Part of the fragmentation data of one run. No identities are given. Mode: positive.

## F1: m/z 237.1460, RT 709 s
Peak m/z;Abund
81.070;17
84.959;64
90.977;51
107.087;14
125.094;16
127.037;24
137.096;26
151.113;15
161.131;15
163.001;26
163.033;14
172.116;19
174.955;15
177.007;23
177.128;23
177.162;19
179.107;35
179.142;16
190.952;58
190.996;107
192.965;111
204.965;51
205.011;78
206.980;31
208.961;102
209.056;16
218.981;18
219.137;20
222.974;146
223.974;20
228.779;13
237.147;999

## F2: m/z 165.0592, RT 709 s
Peak m/z;Abund
56.965;16
69.983;12
70.980;21
75.945;11
84.960;999
87.994;18
88.990;20
90.948;16
91.939;32
92.948;16
102.009;22
102.970;156
103.004;13
104.948;127
104.963;31
105.965;33
106.004;20
106.964;134
107.000;13
116.986;68
119.019;23
120.020;141
120.943;13
120.981;61
121.016;70
122.958;24
123.976;15
125.039;22
133.960;11
134.036;19
134.996;76
138.030;36
138.953;19
139.028;18
151.971;13
152.969;32

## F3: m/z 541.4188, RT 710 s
Peak m/z;Abund
58.961;83
112.984;53
147.883;45
217.125;87
217.174;87
250.177;581
282.204;999
416.162;63

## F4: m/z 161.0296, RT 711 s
Peak m/z;Abund
83.930;17
86.060;20
86.993;19
88.022;25
95.008;17
96.938;154
97.004;35
98.959;14
102.948;22
103.940;19
105.004;20
105.071;14
113.019;152
114.948;106
115.015;999
116.052;18
116.966;23
119.016;61
119.086;15
119.951;27
127.012;13
127.035;448
128.964;21
129.030;954
130.943;20
130.982;13
132.958;159
133.025;213
133.065;28
133.963;15
137.030;22
146.972;144
147.016;98
147.041;116
159.013;79
161.031;15

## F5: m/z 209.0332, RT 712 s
Peak m/z;Abund
84.960;999
98.986;43
100.958;32
101.986;14
102.970;152
116.985;20
116.998;19
120.981;34
134.997;18
144.989;76
149.012;22
162.959;21
162.996;264
177.008;53
181.005;34

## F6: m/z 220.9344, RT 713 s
Peak m/z;Abund
67.054;24
84.960;230
90.977;999
93.069;48
102.970;30
106.086;297
119.085;27
123.081;32
133.101;38
137.098;34
147.114;24
159.115;30
161.131;29
163.028;24
165.091;25
174.997;33
175.028;117
175.149;39
178.933;28
189.044;42
192.983;174
203.063;52
203.142;59
206.929;42
207.010;78
207.054;49
218.857;43

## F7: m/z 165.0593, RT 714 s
Peak m/z;Abund
56.965;17
69.983;13
70.980;23
74.938;10
84.960;999
87.994;17
88.990;18
90.948;15
91.939;32
92.948;16
102.009;26
102.970;148
103.005;13
104.948;135
104.964;35
105.965;35
106.004;18
106.964;137
107.000;14
111.023;13
116.986;68
119.019;26
120.020;147
120.943;15
120.981;46
121.017;69
122.959;24
123.975;12
125.039;21
134.036;16
134.996;72
138.031;34
138.954;21
139.028;14
151.971;18
152.970;33

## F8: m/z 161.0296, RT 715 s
Peak m/z;Abund
83.930;19
84.938;15
86.060;19
86.993;19
88.021;28
95.009;21
96.938;165
97.004;38
102.948;24
103.939;18
105.004;24
113.019;150
114.949;94
115.015;999
116.053;18
116.965;19
119.016;61
119.086;15
119.950;29
121.950;16
127.013;15
127.035;431
128.964;20
129.030;989
130.943;22
130.981;15
132.958;171
133.025;202
133.065;26
133.960;14
137.027;29
146.972;149
147.016;88
147.041;128
159.013;70
161.031;14

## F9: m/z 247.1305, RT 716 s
Peak m/z;Abund
84.960;284
91.053;35
113.070;43
149.062;31
155.016;71
158.928;299
171.007;52
176.939;145
182.903;145
182.934;43
183.911;76
184.912;98
186.924;105
186.960;43
189.016;135
190.956;31
200.948;87
201.014;39
201.080;70
202.923;39
203.031;79
204.933;218
204.971;40
214.917;54
214.961;61
215.092;50
218.952;82
219.025;196
219.090;669
222.941;104
232.927;573
232.975;45
233.041;218
233.104;68
237.101;261
247.128;999

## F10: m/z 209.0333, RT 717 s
Peak m/z;Abund
84.960;999
98.987;49
100.958;31
101.986;15
102.970;139
116.985;13
116.998;20
120.981;30
131.002;10
134.997;21
144.949;11
144.985;75
144.989;75
149.011;20
162.959;22
162.996;246
177.008;50
181.003;39

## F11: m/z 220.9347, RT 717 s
Peak m/z;Abund
84.960;282
90.977;999
102.970;51
106.086;282
111.081;37
119.086;27
121.100;27
163.029;45
175.028;91
175.148;43
179.102;25
180.039;29
189.044;39
192.982;120
203.064;53
203.144;64
206.928;57
207.009;127
207.055;64

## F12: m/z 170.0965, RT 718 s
Peak m/z;Abund
69.070;21
72.045;49
74.931;107
78.950;41
83.086;23
87.956;24
88.952;249
89.071;91
92.049;31
93.058;24
95.933;21
96.961;24
106.943;14
106.961;53
107.944;39
108.941;72
108.959;28
109.960;31
110.957;80
110.975;14
114.971;105
120.978;17
124.972;41
126.952;18
128.987;129
129.958;22
138.053;16
138.989;17
139.009;20
143.001;88
152.987;20
155.002;66
155.968;15
157.018;999
157.989;15
170.098;555

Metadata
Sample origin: Mus musculus
Acquired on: Q Exactive HF
Study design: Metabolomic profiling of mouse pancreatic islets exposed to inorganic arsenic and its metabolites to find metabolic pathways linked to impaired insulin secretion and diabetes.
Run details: material: pancreatic islets
Data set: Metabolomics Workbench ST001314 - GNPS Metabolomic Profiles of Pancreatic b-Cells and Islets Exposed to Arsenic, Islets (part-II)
